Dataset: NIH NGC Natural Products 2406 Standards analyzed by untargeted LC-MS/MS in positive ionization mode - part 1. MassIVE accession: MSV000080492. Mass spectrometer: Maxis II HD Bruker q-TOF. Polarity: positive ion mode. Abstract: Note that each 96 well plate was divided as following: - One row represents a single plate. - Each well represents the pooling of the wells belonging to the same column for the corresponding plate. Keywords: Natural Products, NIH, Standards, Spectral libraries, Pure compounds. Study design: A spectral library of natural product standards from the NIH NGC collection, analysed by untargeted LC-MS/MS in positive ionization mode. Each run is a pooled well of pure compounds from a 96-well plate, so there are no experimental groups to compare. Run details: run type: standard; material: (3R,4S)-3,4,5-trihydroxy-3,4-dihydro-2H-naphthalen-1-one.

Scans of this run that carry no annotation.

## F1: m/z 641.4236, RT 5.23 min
   mass/charge          Abund
=============================
      641.4244            100
      598.3644             19
      515.2830             19
      285.1507             14
      599.3713              9
      516.2853              9
      229.0847              8
      135.1158              8
      107.0850              6
       93.0698              6
      109.1003              6
      519.3115              5
      231.1358              5
      477.2620              5
      215.0705              4
      570.3379              4
      530.3060              4
      121.0646              3
      405.1703              3
      459.2142              3
      327.1948              3
      571.3512              3
      419.1832              3
      185.0947              3
      315.2339              3
      211.0776              3
      395.2216              3
      531.3040              3

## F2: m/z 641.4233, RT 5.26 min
   mass/charge          Abund
=============================
      641.4252            100
      598.3697             27
      599.3728             23
      515.2862             21
      516.2904             15
      315.2283             13
      555.3110             12
      193.1230             12
      109.0986             11
      528.2921              9
      600.3976              8
      107.0864              8
      477.2719              8
      201.0946              7
       81.0687              7
       93.0712              7
      229.0731              7
      573.3706              7
      570.3425              7
      187.0402              7
      379.2055              6
      422.4266              6
      188.0850              6
      505.2980              6
      381.1786              6
      149.0616              6
      585.3571              6
      622.4383              5

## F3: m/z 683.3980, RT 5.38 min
   mass/charge          Abund
=============================
      683.4053            100
      245.1188             12
      665.3941             12
      185.0960              8
      173.0949              7
      302.6768              5
      177.0557              5
      147.1167              4
      666.3982              4
      637.3903              3
      349.1812              3
      107.0829              3
      105.0700              3
      157.1024              3
       93.0715              3
      549.3152              3
      422.2879              2
      239.1166              2
      376.1879              2
      667.3805              2
      117.0747              2
      392.1982              2
      453.2993              2
      187.1125              2
      121.0609              2
      553.3307              2
      537.2961              2
      569.3364              2

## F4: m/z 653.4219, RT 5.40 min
   mass/charge          Abund
=============================
      653.4250            100
      555.3466             29
      485.2677             18
      583.3522             13
      554.3439             12
      486.2796             10
      532.3147              9
      432.2344              8
      460.2668              8
       93.0720              8
      511.2924              7
      203.1115              7
      584.3549              7
      406.2141              7
      582.3420              7
      363.1649              6
      135.1165              6
      531.3168              6
      307.0915              5
      417.2137              5
      545.3405              5
      527.3577              5
      573.3599              5
      445.2239              5
      377.1793              5
      518.3039              5
      519.3159              4
      419.2202              4

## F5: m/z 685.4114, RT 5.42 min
   mass/charge          Abund
=============================
      685.4116            100
      245.1150             18
      617.3517              7
      643.3646              7
      135.1174              5
      177.0543              4
      185.0910              4
      629.3475              4
      327.1628              3
      644.3639              3
      213.0870              3
      203.1075              3
      133.1006              2
       95.0846              2
      105.0711              2
      221.1209              2
      175.1114              2
      159.1121              2
      157.1002              2
      246.1140              2
      331.1400              2
      269.1115              2
      545.2853              2
      161.0603              2
      509.2492              2
      599.3074              2
      495.2406              2
      271.1352              2

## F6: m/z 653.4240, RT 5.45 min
   mass/charge          Abund
=============================
      653.4257            100
      555.3408             30
      554.3457             28
      583.3416             20
      432.2243             19
      363.1579             19
      485.2686             18
      531.3073             17
      433.2354             14
      584.3441             13
      539.2831             12
      486.2744             12
      417.2040             11
      431.2225             11
      499.2867             10
      520.3094             10
      107.0877             10
      460.2521              9
      417.1650              9
      135.1169              9
      109.1025              9
      519.3173              8
      556.3593              8
      487.2664              8
      461.2425              7
      473.2430              7
      257.1092              7
      582.3214              7

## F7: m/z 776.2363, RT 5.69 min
   mass/charge          Abund
=============================
      299.0609            100
      355.0671             74
      225.0412             57
      371.1016             50
      285.0082             47
      223.0605             44
      359.0258             43
      167.0519             41
       73.0459             28
       91.0557             26
      300.0597             22
      429.0925             21
      372.1012             18
      356.0683             18
      445.1164             17
      281.0514             16
      360.0236             15
      286.0112             14
      266.9953             14
      301.0618             12
      373.0838              9
      283.0213              9
      297.0761              9
      503.0984              8
      430.0818              7
      149.0425              7
      224.0633              7
      303.0104              6

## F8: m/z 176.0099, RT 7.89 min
   mass/charge          Abund
=============================
       95.0090            100
      104.0144             49
      116.0051             30
       86.0027             30
      125.0104             13
       96.0009             12
      146.0072             11
       86.9952              8
       76.9987              6
      106.9997              4
      105.0110              2
       77.9860              2
      134.9794              2
      137.0039              1
       87.9982              1
      109.9949              1
      117.0025              1
      113.0187              1
      108.9737              1
      106.0139              1
       85.9770              1

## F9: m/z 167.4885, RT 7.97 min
   mass/charge          Abund
=============================
      108.0187            100
      109.0095             85
      101.9988             74
      101.0032             66
      100.0019             49
      155.9552             34
      138.0214             32
      138.9935             26
      152.0036             22
       91.9926             22
       95.9937             22
      111.0009             21
      155.0215             20
      157.9437             19
      121.9846             18
       84.9613             17
       96.0235             17
      152.9679             17
       92.9804             16
       78.0172             16
       93.0223             16
      114.0071             14
      137.9440             14
      120.9238             11
      122.9801             10
      165.9430              9

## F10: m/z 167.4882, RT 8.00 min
   mass/charge          Abund
=============================
      100.0014            100
      101.9991             80
      109.0065             65
      100.9938             51
       91.9881             47
      110.0077             42
       79.0046             30
      155.9538             26
      108.0194             20
      101.9800             20
      137.0134             20
      144.9864             19
      104.9781             19
      139.0168             18
      103.9402             17
       90.9885             16
      140.9285             16
      152.0022             16
      134.9973             15
      108.9619             15
       93.9547             15
      122.9867             14
      157.9498             13
       78.0146             11
       74.9331              8
      151.9412              8
      119.9985              7
      120.9807              7

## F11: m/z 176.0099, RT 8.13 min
   mass/charge          Abund
=============================
       95.0094            100
      104.0141             51
      116.0064             28
       86.0040             18
      146.0061             12
       96.0012             11
      125.0110              8
      108.9956              3
       96.9996              3
      105.0109              3
       72.9861              3
       86.9939              2
      105.9417              2
       88.0487              1

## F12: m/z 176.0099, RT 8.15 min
   mass/charge          Abund
=============================
       95.0091            100
      104.0147             63
       86.0040             37
      116.0049             33
       95.9991             27
      125.0101             12
      118.0031             11
       77.9897              8
      146.0069              8
       94.9790              6
       88.9959              6
      106.9982              5
       82.0481              5
      156.9958              5
      109.9808              5
       86.9981              4
      103.9737              4
      105.0132              4
       95.9587              3
      102.9516              3
       96.8602              2

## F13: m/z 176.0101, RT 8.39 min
   mass/charge          Abund
=============================
       95.0088            100
      104.0133             77
       86.0035             49
      125.0127             17
       86.9901             17
       97.0060             16
      147.0078             12
       87.0061             11
      116.0063             10
      109.9847              8
       97.9952              8
      117.0045              7
      146.0103              6
       95.9998              6
       79.8986              5
      134.9816              4
       98.9581              4
       80.9156              3
